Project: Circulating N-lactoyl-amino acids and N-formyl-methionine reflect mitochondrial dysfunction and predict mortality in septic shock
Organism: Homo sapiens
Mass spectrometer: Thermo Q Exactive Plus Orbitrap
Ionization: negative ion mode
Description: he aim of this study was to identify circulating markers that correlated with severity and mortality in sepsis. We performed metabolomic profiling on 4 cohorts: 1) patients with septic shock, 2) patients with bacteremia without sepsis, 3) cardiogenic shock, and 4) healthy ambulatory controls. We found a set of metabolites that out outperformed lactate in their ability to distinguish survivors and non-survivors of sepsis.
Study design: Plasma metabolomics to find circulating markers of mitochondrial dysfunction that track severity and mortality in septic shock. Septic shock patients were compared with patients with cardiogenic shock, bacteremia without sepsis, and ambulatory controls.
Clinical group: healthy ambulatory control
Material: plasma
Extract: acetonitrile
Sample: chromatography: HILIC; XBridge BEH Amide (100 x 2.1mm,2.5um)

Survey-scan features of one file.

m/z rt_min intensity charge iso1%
162.023 2.63 4.2e4 - -
214.109 2.63 4.1e4 - -
223.098 2.63 4.1e4 - -
215.093 2.63 4.0e4 - -
211.061 2.63 4.0e4 - -
487.161 2.63 3.9e4 - -
442.260 2.63 3.9e4 - -
120.017 2.63 3.7e4 - -
230.049 2.65 4.5e5 1 11
143.035 2.65 3.2e5 - -
85.030 2.65 2.9e5 - -
245.093 2.65 2.3e5 1 14
118.041 2.65 2.2e5 - -
165.092 2.65 1.9e5 - -
180.034 2.65 1.8e5 - -
149.046 2.65 1.7e5 - -
325.185 2.65 9.3e4 - -
116.063 2.65 9.1e4 - -
158.046 2.65 9.0e4 - -
187.098 2.65 6.8e4 - -
154.062 2.65 6.1e4 - -
331.177 2.65 6.0e4 - -
452.095 2.65 5.7e4 - -
456.083 2.65 4.8e4 - -
187.061 2.65 4.8e4 - -
283.192 2.65 4.6e4 - -
188.939 2.65 4.1e4 - -
124.991 2.65 3.9e4 - -
112.015 2.65 3.8e4 - -
131.035 2.67 4.4e5 1 6
215.014 2.67 3.6e5 - -
71.014 2.67 2.5e5 - -
261.088 2.67 2.2e5 1 19
177.041 2.67 2.1e5 - -
92.023 2.67 1.7e5 - -
137.036 2.67 1.5e5 - -
161.056 2.67 1.3e5 - -
136.052 2.67 1.2e5 - -
190.994 2.67 1.2e5 - -
216.034 2.67 8.9e4 - -
